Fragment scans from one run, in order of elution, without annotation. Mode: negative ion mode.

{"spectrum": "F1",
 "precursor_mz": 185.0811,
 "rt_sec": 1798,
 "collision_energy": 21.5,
 "Mz": [141.091,156.894,185.081,140.899,71.011,125.096,123.080,138.890,97.065,106.097],
 "RelativeIntensity": [1.00,0.84,0.73,0.52,0.34,0.34,0.14,0.11,0.09,0.06]}

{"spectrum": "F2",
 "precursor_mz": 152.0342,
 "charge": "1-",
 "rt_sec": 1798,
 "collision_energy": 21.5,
 "Mz": [152.034,108.044,122.036,78.958,119.898],
 "RelativeIntensity": [1.00,0.06,0.04,0.03,0.03]}

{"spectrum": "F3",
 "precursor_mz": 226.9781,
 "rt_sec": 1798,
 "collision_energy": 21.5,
 "Mz": [112.984,68.994],
 "RelativeIntensity": [1.00,0.07]}

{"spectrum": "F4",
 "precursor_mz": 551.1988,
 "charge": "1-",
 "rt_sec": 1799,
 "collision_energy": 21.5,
 "Mz": [112.984,68.994],
 "RelativeIntensity": [1.00,0.10]}

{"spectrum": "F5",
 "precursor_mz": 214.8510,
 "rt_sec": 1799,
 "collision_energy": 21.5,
 "Mz": [182.859,214.849,197.118,179.882],
 "RelativeIntensity": [1.00,0.16,0.03,0.02]}

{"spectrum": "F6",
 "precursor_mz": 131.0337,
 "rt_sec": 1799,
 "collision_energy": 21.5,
 "Mz": [87.044,131.034,85.064,113.925,99.924],
 "RelativeIntensity": [1.00,0.57,0.29,0.27,0.18]}

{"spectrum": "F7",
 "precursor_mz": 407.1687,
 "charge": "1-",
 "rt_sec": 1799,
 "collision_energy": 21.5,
 "Mz": [112.984,333.186,217.857,217.147],
 "RelativeIntensity": [1.00,0.05,0.05,0.05]}

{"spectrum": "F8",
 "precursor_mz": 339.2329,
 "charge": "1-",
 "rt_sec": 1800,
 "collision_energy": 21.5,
 "Mz": [339.233,163.111],
 "RelativeIntensity": [1.00,0.04]}

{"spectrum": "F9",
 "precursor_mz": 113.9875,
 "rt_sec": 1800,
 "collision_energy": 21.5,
 "Mz": [68.994,69.998,113.988,59.049,57.033,97.930],
 "RelativeIntensity": [1.00,0.89,0.18,0.06,0.04,0.03]}

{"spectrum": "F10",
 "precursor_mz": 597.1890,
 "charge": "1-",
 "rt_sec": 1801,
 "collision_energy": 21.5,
 "Mz": [158.974,115.919,70.923,100.932,112.984,70.927,492.742,370.967,155.852,424.654,84.890,53.983],
 "RelativeIntensity": [1.00,0.41,0.26,0.21,0.13,0.06,0.05,0.04,0.04,0.04,0.04,0.04]}

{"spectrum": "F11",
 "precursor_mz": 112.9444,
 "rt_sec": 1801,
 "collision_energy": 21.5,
 "Mz": [68.994,59.049],
 "RelativeIntensity": [1.00,0.02]}

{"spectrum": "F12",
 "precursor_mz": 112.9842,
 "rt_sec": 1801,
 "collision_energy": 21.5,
 "Mz": [68.994,112.984],
 "RelativeIntensity": [1.00,0.09]}

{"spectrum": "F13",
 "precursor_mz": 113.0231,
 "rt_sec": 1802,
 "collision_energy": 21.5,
 "Mz": [68.994,59.049],
 "RelativeIntensity": [1.00,0.02]}

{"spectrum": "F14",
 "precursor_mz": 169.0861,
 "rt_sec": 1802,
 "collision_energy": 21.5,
 "Mz": [125.096,169.086,125.059,71.049,97.064,123.080,134.863,59.013,134.894,97.968,126.099,132.867,86.961,77.953],
 "RelativeIntensity": [1.00,0.44,0.12,0.10,0.07,0.05,0.04,0.04,0.04,0.04,0.04,0.04,0.03,0.03]}

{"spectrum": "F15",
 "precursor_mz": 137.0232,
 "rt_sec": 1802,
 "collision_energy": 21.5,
 "Mz": [93.033,137.023,108.020,93.044,92.036],
 "RelativeIntensity": [1.00,0.97,0.23,0.22,0.06]}

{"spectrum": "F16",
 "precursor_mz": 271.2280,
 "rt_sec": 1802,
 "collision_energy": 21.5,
 "Mz": [271.228,112.984,71.010,68.994,177.844],
 "RelativeIntensity": [1.00,0.90,0.10,0.05,0.04]}

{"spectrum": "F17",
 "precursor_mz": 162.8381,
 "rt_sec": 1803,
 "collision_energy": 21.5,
 "Mz": [162.838,119.049,71.078,118.991,71.074,63.922],
 "RelativeIntensity": [1.00,0.14,0.09,0.08,0.07,0.03]}

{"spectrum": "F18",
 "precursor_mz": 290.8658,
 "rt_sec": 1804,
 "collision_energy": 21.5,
 "Mz": [258.876,164.888,290.866,112.984],
 "RelativeIntensity": [1.00,0.12,0.03,0.02]}

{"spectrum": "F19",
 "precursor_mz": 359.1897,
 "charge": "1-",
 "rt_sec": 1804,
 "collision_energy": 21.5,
 "Mz": [233.166,295.180,112.984,359.185,136.899,129.931,353.663,71.031],
 "RelativeIntensity": [1.00,0.42,0.39,0.27,0.18,0.17,0.16,0.15]}

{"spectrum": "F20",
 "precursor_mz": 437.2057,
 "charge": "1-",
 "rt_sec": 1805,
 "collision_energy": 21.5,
 "Mz": [112.984,68.994],
 "RelativeIntensity": [1.00,0.08]}

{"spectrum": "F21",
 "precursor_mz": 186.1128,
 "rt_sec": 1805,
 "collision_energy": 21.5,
 "Mz": [186.113,125.096,70.062,158.892,142.897,112.984,99.924,59.012,139.888,115.919,143.107,169.086,140.888,142.094],
 "RelativeIntensity": [1.00,0.62,0.14,0.11,0.05,0.02,0.02,0.02,0.02,0.02,0.02,0.02,0.02,0.02]}

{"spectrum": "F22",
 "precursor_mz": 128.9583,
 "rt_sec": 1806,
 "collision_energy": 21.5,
 "Mz": [85.028,101.023],
 "RelativeIntensity": [1.00,0.39]}

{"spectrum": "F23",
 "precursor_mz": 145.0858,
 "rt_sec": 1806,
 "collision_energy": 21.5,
 "Mz": [115.919,100.932,101.059,70.061,83.049,145.086,99.080,116.919,100.926,101.932,116.927,60.044,95.099],
 "RelativeIntensity": [1.00,0.40,0.38,0.36,0.32,0.26,0.19,0.10,0.06,0.05,0.05,0.05,0.03]}

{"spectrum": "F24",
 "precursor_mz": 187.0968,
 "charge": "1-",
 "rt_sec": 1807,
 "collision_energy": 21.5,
 "Mz": [187.097,125.096,159.893,158.892,143.898,142.897,99.924,115.919,169.086,59.012,126.099,125.059,116.927,100.932],
 "RelativeIntensity": [1.00,0.51,0.13,0.09,0.08,0.06,0.03,0.03,0.03,0.02,0.02,0.02,0.02,0.02]}

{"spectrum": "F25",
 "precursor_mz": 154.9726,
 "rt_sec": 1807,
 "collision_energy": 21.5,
 "Mz": [112.984,60.986,68.994,58.990,70.883,111.044,154.973,111.080],
 "RelativeIntensity": [1.00,0.26,0.19,0.12,0.04,0.03,0.03,0.02]}

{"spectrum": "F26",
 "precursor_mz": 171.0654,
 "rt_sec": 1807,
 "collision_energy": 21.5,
 "Mz": [112.984,127.075,76.956,171.065,74.960,127.112,109.065,59.012,111.081,68.994,128.079,72.101,168.074,102.955],
 "RelativeIntensity": [1.00,0.86,0.45,0.39,0.37,0.15,0.08,0.08,0.08,0.08,0.06,0.06,0.06,0.06]}

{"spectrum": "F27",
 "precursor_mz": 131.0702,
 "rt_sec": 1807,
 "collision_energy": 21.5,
 "Mz": [69.886,87.044,131.070,85.065,69.881,113.925,99.925,113.023,78.967,71.931,108.081],
 "RelativeIntensity": [1.00,0.98,0.91,0.50,0.40,0.29,0.20,0.14,0.12,0.11,0.11]}

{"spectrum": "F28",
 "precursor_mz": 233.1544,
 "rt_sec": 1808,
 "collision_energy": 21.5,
 "Mz": [233.155,138.999,112.984,201.940,200.939,188.942,200.866,159.065,159.893,83.049,157.884,201.864,97.065,116.920],
 "RelativeIntensity": [1.00,0.24,0.09,0.08,0.06,0.06,0.05,0.03,0.03,0.02,0.02,0.02,0.01,0.01]}

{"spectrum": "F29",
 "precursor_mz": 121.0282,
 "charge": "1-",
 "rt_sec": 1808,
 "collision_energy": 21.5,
 "Mz": [121.028,70.166,70.162,94.028,61.987,84.668],
 "RelativeIntensity": [1.00,0.12,0.05,0.04,0.03,0.02]}

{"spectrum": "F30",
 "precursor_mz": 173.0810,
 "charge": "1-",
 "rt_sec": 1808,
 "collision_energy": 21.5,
 "Mz": [173.081,111.080,112.984,129.878,78.953,59.012,129.091,129.054,76.957,116.927,127.112,67.901,60.942],
 "RelativeIntensity": [1.00,0.62,0.12,0.09,0.08,0.08,0.07,0.04,0.03,0.03,0.03,0.02,0.02]}

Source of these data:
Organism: Solanum lycopersicum
MS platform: Thermo Q Exactive Plus Orbitrap
Treatment: hypoxia (48 h waterlogging)
Extract: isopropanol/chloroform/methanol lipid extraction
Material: roots
Method: C30 reversed phase, negative mode
Strain: Moneymaker
Run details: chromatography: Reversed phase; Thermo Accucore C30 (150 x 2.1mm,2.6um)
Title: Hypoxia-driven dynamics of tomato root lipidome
